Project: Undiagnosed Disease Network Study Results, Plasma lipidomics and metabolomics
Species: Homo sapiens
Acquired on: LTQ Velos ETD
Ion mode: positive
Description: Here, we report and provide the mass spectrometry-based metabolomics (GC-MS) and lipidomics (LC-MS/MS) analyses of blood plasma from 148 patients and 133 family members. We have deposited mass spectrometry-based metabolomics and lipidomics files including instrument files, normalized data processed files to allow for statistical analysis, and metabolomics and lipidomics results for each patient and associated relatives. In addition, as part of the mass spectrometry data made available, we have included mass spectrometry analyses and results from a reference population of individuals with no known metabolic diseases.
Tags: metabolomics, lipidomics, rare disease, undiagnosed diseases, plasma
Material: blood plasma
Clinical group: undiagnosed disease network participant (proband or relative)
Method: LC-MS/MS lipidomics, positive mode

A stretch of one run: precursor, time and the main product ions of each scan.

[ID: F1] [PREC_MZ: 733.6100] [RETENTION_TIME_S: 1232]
mz | Relative
184.041 | 100
185.033 | 27
186.053 | 11
715.567 | 19

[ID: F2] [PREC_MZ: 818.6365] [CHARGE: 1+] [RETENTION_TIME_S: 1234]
mz | Relative
184.073 | 17
633.572 | 69
676.994 | 2
759.403 | 4
760.576 | 100
761.385 | 3

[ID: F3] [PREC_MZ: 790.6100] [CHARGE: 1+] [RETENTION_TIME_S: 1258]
mz | Relative
125.000 | 5
184.074 | 100
185.077 | 44
186.078 | 42
187.082 | 8

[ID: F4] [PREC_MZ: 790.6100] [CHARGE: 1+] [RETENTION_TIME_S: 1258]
mz | Relative
184.002 | 100
184.992 | 47
186.003 | 44
187.002 | 11
526.437 | 2
527.444 | 2

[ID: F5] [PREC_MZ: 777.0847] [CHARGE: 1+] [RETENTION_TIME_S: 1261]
mz | Relative
184.053 | 100
185.041 | 11
186.031 | 5
359.378 | 8
387.353 | 4
390.385 | 14
416.348 | 3
418.312 | 25
635.852 | 3
651.732 | 2
652.638 | 7
758.635 | 13

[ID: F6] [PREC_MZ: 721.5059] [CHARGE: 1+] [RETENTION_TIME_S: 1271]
mz | Relative
125.001 | 3
184.073 | 100
185.077 | 13
186.079 | 3
280.300 | 12
281.304 | 2

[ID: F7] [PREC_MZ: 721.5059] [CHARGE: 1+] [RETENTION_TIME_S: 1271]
mz | Relative
184.018 | 100
184.987 | 17
186.093 | 12
280.267 | 28
281.312 | 4
434.366 | 3
480.397 | 4
575.536 | 3
580.475 | 4
596.630 | 6
597.545 | 12
661.540 | 5
704.794 | 4

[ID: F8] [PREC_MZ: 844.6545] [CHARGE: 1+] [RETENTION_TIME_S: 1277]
mz | Relative
183.974 | 25
502.381 | 6
534.581 | 3
550.444 | 7
559.992 | 3
659.584 | 19
660.928 | 2
661.563 | 5
682.551 | 2
725.541 | 4
752.767 | 3
784.701 | 11
785.526 | 72
786.600 | 100
799.791 | 2
825.849 | 2
826.756 | 3

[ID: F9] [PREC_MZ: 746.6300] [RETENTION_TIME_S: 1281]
mz | Relative
184.052 | 100
185.013 | 16
603.607 | 5
604.592 | 8
605.562 | 53
728.606 | 11

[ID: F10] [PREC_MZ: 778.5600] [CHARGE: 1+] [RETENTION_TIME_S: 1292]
mz | Relative
184.093 | 2
294.248 | 3
295.353 | 3
385.214 | 20
386.199 | 34
387.202 | 21
389.278 | 8
390.214 | 21
392.234 | 72
393.223 | 100
394.227 | 48
637.497 | 4
759.525 | 8
760.494 | 26

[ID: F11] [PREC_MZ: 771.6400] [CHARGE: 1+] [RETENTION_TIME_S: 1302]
mz | Relative
184.016 | 100
184.939 | 4
364.218 | 3
407.245 | 2
408.320 | 2
629.570 | 8
630.508 | 63
711.481 | 7
712.502 | 2
753.510 | 12

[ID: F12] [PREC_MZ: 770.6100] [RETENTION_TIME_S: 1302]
mz | Relative
183.979 | 33
364.180 | 7
407.241 | 6
502.267 | 2
629.466 | 100
710.453 | 18
711.452 | 6
